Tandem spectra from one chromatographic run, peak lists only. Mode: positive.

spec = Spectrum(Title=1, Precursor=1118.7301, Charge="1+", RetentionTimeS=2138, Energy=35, mz=[324.193, 496.586, 663.738, 673.479, 682.901, 746.601, 869.516, 891.597, 989.349, 1008.588], intensity=[50, 24, 51, 20, 49, 77, 100, 40, 30, 36])

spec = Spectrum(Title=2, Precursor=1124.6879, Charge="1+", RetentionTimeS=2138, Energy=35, mz=[995.670, 1038.645, 1065.574, 1066.590, 1067.576, 1105.827, 1106.672], intensity=[6, 4, 22, 100, 3, 6, 26])

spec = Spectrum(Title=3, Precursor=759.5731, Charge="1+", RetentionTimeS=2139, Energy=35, mz=[281.036, 369.283, 478.242, 479.395, 496.469, 502.391, 503.423, 574.585, 629.576, 661.068], intensity=[33, 30, 40, 54, 58, 100, 17, 33, 56, 20])

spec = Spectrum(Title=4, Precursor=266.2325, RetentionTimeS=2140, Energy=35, mz=[138.082, 166.033, 167.111, 174.014, 195.237, 202.070, 237.912, 249.192, 257.775], intensity=[3, 12, 7, 7, 3, 66, 100, 81, 10])

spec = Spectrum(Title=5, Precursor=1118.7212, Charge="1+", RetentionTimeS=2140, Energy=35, mz=[333.361, 574.009, 682.289, 754.910, 795.328, 838.164, 956.248, 1017.348, 1051.683, 1090.373], intensity=[33, 28, 65, 100, 57, 40, 80, 43, 61, 55])

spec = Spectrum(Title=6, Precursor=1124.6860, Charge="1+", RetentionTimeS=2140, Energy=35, mz=[995.603, 1038.592, 1065.717, 1066.602, 1067.585, 1096.768, 1105.585, 1106.629], intensity=[7, 4, 30, 100, 4, 4, 5, 28])

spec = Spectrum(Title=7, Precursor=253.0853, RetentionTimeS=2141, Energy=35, mz=[102.930, 129.117, 151.018, 167.098, 193.962, 207.185, 217.259, 225.246, 235.072, 238.152], intensity=[6, 10, 100, 4, 5, 12, 3, 9, 12, 9])

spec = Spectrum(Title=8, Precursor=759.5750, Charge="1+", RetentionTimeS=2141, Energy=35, mz=[478.148, 479.163, 496.767, 502.195, 503.473, 581.317, 597.135, 701.002, 705.698, 731.800], intensity=[30, 91, 100, 24, 82, 25, 33, 22, 55, 20])

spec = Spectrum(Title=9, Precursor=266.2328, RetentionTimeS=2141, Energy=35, mz=[166.168, 167.125, 174.077, 202.072, 237.974, 249.090, 257.266, 258.103], intensity=[9, 8, 5, 55, 100, 31, 3, 4])

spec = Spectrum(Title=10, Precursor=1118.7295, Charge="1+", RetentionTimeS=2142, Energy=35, mz=[509.317, 681.133, 779.324, 853.862, 890.951, 920.991, 956.591, 1037.802, 1100.583], intensity=[26, 34, 100, 100, 78, 52, 69, 78, 28])

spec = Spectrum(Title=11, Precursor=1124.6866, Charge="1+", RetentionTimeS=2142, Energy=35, mz=[994.558, 995.611, 1038.597, 1065.607, 1066.601, 1096.638, 1105.813, 1106.666], intensity=[5, 7, 3, 58, 100, 3, 16, 25])

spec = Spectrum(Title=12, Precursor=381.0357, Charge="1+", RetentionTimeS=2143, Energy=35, mz=[311.969, 312.950, 363.340], intensity=[32, 100, 3])

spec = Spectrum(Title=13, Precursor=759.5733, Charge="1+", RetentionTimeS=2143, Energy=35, mz=[478.498, 479.380, 496.456, 497.415, 502.492, 503.200, 574.847, 575.530, 714.329, 741.400], intensity=[32, 29, 100, 17, 68, 35, 9, 11, 9, 23])

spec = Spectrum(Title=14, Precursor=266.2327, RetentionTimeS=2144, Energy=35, mz=[166.058, 167.078, 174.095, 202.038, 203.096, 222.176, 223.049, 238.015, 249.099, 257.861], intensity=[9, 6, 5, 59, 4, 3, 3, 100, 66, 9])

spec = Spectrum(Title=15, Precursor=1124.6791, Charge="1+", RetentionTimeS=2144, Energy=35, mz=[994.533, 995.588, 1038.662, 1065.782, 1066.643, 1067.622, 1096.548, 1105.795, 1106.646], intensity=[3, 8, 3, 36, 100, 3, 4, 8, 27])

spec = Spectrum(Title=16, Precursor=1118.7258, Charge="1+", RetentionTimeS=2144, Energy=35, mz=[540.355, 576.564, 624.273, 647.927, 664.212, 856.380, 1012.686, 1075.806, 1083.220, 1100.672], intensity=[83, 38, 60, 59, 58, 52, 48, 16, 100, 92])

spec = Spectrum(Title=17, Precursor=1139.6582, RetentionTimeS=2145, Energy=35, mz=[1010.542, 1081.510, 1082.655, 1111.606, 1121.579], intensity=[3, 100, 4, 3, 37])

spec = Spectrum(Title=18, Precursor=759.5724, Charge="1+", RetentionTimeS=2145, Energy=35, mz=[417.295, 430.443, 457.212, 478.271, 479.262, 496.317, 497.369, 502.222, 503.344, 520.383], intensity=[6, 7, 13, 18, 27, 100, 36, 54, 33, 17])

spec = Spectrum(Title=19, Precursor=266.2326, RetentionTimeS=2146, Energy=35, mz=[138.106, 166.152, 167.179, 174.042, 202.049, 223.002, 237.913, 247.906, 249.112], intensity=[5, 9, 5, 6, 52, 4, 100, 4, 90])

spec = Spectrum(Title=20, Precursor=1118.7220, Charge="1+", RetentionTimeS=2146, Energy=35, mz=[587.304, 664.466, 691.647, 779.358, 849.900, 892.058, 956.820, 986.471, 1055.150, 1064.215], intensity=[45, 79, 38, 83, 100, 42, 41, 76, 78, 43])

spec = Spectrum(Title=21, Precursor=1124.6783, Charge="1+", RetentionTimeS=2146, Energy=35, mz=[995.533, 1038.694, 1065.670, 1066.583, 1067.579, 1096.621, 1105.748, 1106.637], intensity=[8, 4, 28, 100, 3, 4, 6, 27])

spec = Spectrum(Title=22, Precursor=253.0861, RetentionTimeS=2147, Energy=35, mz=[95.064, 129.167, 151.065, 152.065, 185.094, 197.218, 207.216, 235.041, 238.189, 239.202], intensity=[6, 12, 100, 10, 6, 12, 6, 14, 13, 6])

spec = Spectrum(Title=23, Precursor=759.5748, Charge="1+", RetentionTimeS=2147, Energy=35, mz=[355.299, 478.530, 479.436, 496.484, 497.349, 502.535, 571.312, 574.317, 679.396, 741.029], intensity=[24, 100, 58, 47, 42, 62, 21, 28, 26, 48])

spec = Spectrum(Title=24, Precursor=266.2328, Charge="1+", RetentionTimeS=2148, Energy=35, mz=[137.974, 165.979, 174.094, 202.038, 223.099, 237.995, 238.930, 249.056, 257.719], intensity=[5, 15, 7, 63, 7, 100, 4, 68, 8])

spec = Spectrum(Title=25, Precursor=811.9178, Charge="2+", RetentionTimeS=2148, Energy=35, mz=[666.929, 680.218, 680.961, 723.204, 737.140, 737.976, 789.011, 794.440, 1165.484, 1166.548], intensity=[10, 25, 38, 13, 100, 22, 24, 8, 10, 12])

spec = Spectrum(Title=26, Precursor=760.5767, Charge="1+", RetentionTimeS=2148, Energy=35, mz=[281.070, 430.785, 478.152, 496.406, 497.384, 503.322, 504.129, 562.579, 575.319, 587.567], intensity=[31, 16, 17, 25, 24, 52, 26, 22, 100, 19])

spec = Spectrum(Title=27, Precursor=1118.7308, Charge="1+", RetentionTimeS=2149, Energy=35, mz=[682.378, 715.619, 795.535, 826.705, 828.907, 942.824, 986.745, 989.484, 1058.212, 1100.412], intensity=[64, 33, 31, 32, 33, 39, 33, 100, 48, 62])

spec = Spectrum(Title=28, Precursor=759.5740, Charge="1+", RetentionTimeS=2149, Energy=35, mz=[429.903, 478.573, 496.442, 497.411, 502.468, 503.530, 574.768, 588.290, 630.370, 713.203], intensity=[15, 31, 47, 25, 36, 100, 31, 41, 14, 24])

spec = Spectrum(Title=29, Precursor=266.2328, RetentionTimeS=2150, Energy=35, mz=[165.963, 167.063, 174.023, 201.963, 222.974, 238.020, 249.072], intensity=[14, 6, 9, 57, 5, 100, 38])

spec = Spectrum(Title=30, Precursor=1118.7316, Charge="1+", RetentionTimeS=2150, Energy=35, mz=[681.369, 682.191, 746.133, 779.238, 1005.349, 1090.300], intensity=[86, 50, 100, 35, 49, 25])

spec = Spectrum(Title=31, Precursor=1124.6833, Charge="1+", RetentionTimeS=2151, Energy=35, mz=[995.623, 1038.657, 1065.833, 1066.654, 1067.715, 1096.579, 1106.013, 1106.696], intensity=[7, 4, 23, 100, 4, 4, 5, 28])

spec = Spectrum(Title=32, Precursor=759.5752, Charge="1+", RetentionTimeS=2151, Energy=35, mz=[265.927, 478.586, 479.473, 496.213, 497.369, 502.253, 503.462, 576.519, 737.584, 740.819], intensity=[7, 25, 26, 100, 68, 61, 31, 18, 26, 35])

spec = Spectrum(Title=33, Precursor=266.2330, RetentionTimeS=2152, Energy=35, mz=[166.010, 167.076, 174.014, 202.050, 222.279, 238.033, 239.096, 249.173], intensity=[11, 8, 5, 54, 3, 100, 3, 34])

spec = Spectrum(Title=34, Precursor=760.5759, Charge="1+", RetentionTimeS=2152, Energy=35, mz=[281.146, 498.262, 503.356, 504.590, 550.416, 575.499, 601.362, 619.634, 671.523, 687.008], intensity=[12, 24, 13, 13, 7, 100, 9, 13, 11, 8])

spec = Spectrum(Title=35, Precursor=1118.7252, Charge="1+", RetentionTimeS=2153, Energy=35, mz=[633.382, 779.478, 951.139, 989.067, 1063.696, 1082.934, 1091.843], intensity=[20, 100, 54, 38, 22, 17, 14])

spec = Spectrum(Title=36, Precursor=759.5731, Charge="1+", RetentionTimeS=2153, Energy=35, mz=[398.422, 478.385, 479.496, 496.480, 497.494, 502.604, 503.531, 509.392, 576.606, 614.737], intensity=[23, 58, 69, 86, 54, 100, 37, 26, 33, 31])

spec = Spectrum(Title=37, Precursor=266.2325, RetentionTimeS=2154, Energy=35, mz=[166.037, 167.011, 174.117, 202.035, 223.024, 238.034, 249.079], intensity=[10, 7, 9, 47, 3, 100, 92])

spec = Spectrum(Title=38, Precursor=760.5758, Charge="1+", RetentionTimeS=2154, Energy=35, mz=[497.133, 498.448, 503.064, 504.043, 525.242, 547.026, 575.524, 619.408, 686.006, 743.446], intensity=[24, 29, 23, 21, 18, 22, 100, 17, 25, 34])

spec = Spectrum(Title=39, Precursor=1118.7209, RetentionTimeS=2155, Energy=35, mz=[457.409, 522.265, 649.190, 666.181, 805.805, 870.110, 892.561, 958.468, 1049.103, 1101.046], intensity=[51, 64, 31, 41, 36, 62, 100, 22, 29, 37])

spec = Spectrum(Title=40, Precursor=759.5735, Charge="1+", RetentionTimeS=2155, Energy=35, mz=[365.122, 478.363, 479.358, 496.297, 496.903, 502.083, 520.139, 521.436, 661.215, 741.284], intensity=[17, 18, 17, 100, 19, 43, 33, 21, 17, 28])

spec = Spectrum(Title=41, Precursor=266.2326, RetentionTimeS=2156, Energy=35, mz=[138.073, 166.029, 167.091, 174.030, 195.122, 202.059, 237.977, 247.974, 249.133], intensity=[6, 13, 5, 5, 5, 58, 100, 5, 75])

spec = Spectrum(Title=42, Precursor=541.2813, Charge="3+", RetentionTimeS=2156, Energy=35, mz=[491.330, 497.883, 509.672, 525.608, 680.051, 736.539], intensity=[15, 4, 8, 7, 6, 100])

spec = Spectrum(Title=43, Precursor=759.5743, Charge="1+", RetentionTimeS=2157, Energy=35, mz=[478.391, 479.396, 496.375, 497.545, 502.498, 503.385, 575.166, 661.132, 713.523, 741.297], intensity=[27, 31, 65, 61, 100, 76, 37, 33, 39, 33])

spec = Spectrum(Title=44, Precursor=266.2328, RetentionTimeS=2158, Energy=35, mz=[166.081, 167.096, 174.084, 202.078, 223.011, 238.056, 239.122, 248.297, 249.209, 257.764], intensity=[12, 7, 6, 62, 4, 100, 5, 6, 94, 9])

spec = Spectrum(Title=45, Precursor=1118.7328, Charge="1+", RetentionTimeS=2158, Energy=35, mz=[641.137, 670.619, 776.167, 847.415, 975.621, 1035.619, 1055.780], intensity=[100, 35, 13, 12, 14, 41, 42])

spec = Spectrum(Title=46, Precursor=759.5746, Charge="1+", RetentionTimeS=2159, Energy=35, mz=[478.555, 479.341, 496.335, 497.201, 502.873, 503.525, 520.961, 612.210, 644.341, 729.724], intensity=[57, 100, 58, 22, 84, 43, 50, 27, 24, 45])

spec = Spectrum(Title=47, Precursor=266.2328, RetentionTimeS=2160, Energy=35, mz=[166.041, 167.107, 173.959, 202.068, 203.077, 238.049, 249.220, 257.771], intensity=[10, 10, 8, 51, 4, 100, 37, 6])

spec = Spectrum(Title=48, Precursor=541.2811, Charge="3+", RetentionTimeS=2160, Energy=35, mz=[491.368, 497.865, 509.715, 525.646, 680.020, 736.559, 737.427], intensity=[15, 5, 10, 5, 5, 100, 6])

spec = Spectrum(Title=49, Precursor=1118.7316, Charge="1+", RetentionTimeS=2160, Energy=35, mz=[666.220, 752.302, 870.206, 924.248, 979.209, 989.829, 1028.495, 1060.649, 1091.725, 1100.658], intensity=[100, 47, 38, 13, 29, 57, 61, 21, 44, 34])

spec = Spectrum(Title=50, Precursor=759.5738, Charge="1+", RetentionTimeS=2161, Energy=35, mz=[478.426, 479.393, 496.319, 497.499, 502.387, 503.662, 547.477, 576.049, 587.241, 741.303], intensity=[20, 39, 100, 17, 16, 20, 14, 51, 14, 14])

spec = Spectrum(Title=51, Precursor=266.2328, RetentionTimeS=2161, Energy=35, mz=[166.038, 167.093, 174.109, 195.020, 202.155, 203.019, 238.041, 249.072, 257.070, 257.859], intensity=[12, 6, 9, 5, 66, 3, 100, 69, 3, 6])

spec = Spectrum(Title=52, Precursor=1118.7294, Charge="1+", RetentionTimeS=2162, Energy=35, mz=[501.490, 666.704, 682.666, 766.276, 858.224, 938.954, 1100.983], intensity=[55, 32, 33, 100, 40, 37, 65])

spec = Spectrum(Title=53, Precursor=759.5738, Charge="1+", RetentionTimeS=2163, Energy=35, mz=[313.060, 436.472, 478.527, 496.540, 497.414, 502.431, 503.276, 510.222, 574.400, 748.844], intensity=[23, 17, 100, 27, 35, 92, 57, 21, 27, 26])

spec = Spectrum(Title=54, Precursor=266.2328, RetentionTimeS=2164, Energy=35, mz=[138.032, 166.032, 167.144, 174.178, 202.086, 202.945, 223.185, 238.050, 249.109, 251.028], intensity=[4, 13, 9, 5, 49, 3, 5, 100, 52, 4])

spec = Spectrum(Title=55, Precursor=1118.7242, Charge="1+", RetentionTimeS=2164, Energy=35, mz=[501.669, 521.281, 539.066, 833.377, 889.661, 938.250, 946.601, 1058.572, 1060.341, 1100.479], intensity=[10, 7, 5, 8, 11, 15, 17, 15, 4, 100])

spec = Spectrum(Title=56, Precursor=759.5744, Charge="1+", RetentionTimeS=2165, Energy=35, mz=[284.122, 479.351, 496.357, 497.311, 502.478, 503.449, 627.626, 642.258, 661.704, 741.201], intensity=[23, 26, 40, 65, 100, 65, 24, 17, 18, 28])

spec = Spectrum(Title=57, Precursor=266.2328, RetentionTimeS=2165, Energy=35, mz=[166.128, 167.134, 174.030, 201.996, 203.191, 222.143, 222.992, 237.949, 249.160, 257.765], intensity=[11, 4, 4, 72, 3, 3, 5, 100, 89, 11])

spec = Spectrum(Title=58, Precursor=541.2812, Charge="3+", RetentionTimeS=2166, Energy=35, mz=[491.303, 497.929, 509.722, 525.763, 680.067, 736.523], intensity=[12, 4, 8, 5, 5, 100])

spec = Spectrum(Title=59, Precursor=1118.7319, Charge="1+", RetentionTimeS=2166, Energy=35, mz=[502.133, 629.736, 682.129, 986.417, 1005.250, 1059.232, 1091.507, 1100.447], intensity=[34, 71, 93, 100, 76, 48, 99, 42])

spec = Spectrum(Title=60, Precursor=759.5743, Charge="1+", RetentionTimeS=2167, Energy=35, mz=[429.012, 496.244, 497.451, 502.483, 503.138, 521.400, 553.684, 575.647, 696.262, 715.152], intensity=[15, 100, 59, 88, 18, 28, 42, 20, 21, 15])

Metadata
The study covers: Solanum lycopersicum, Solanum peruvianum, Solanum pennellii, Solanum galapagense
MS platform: LTQ-FT (Thermo Fisher Scientific)
This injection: cultivar: LA3858; tissue: fruit; organism: Solanum peruvianum
Dataset: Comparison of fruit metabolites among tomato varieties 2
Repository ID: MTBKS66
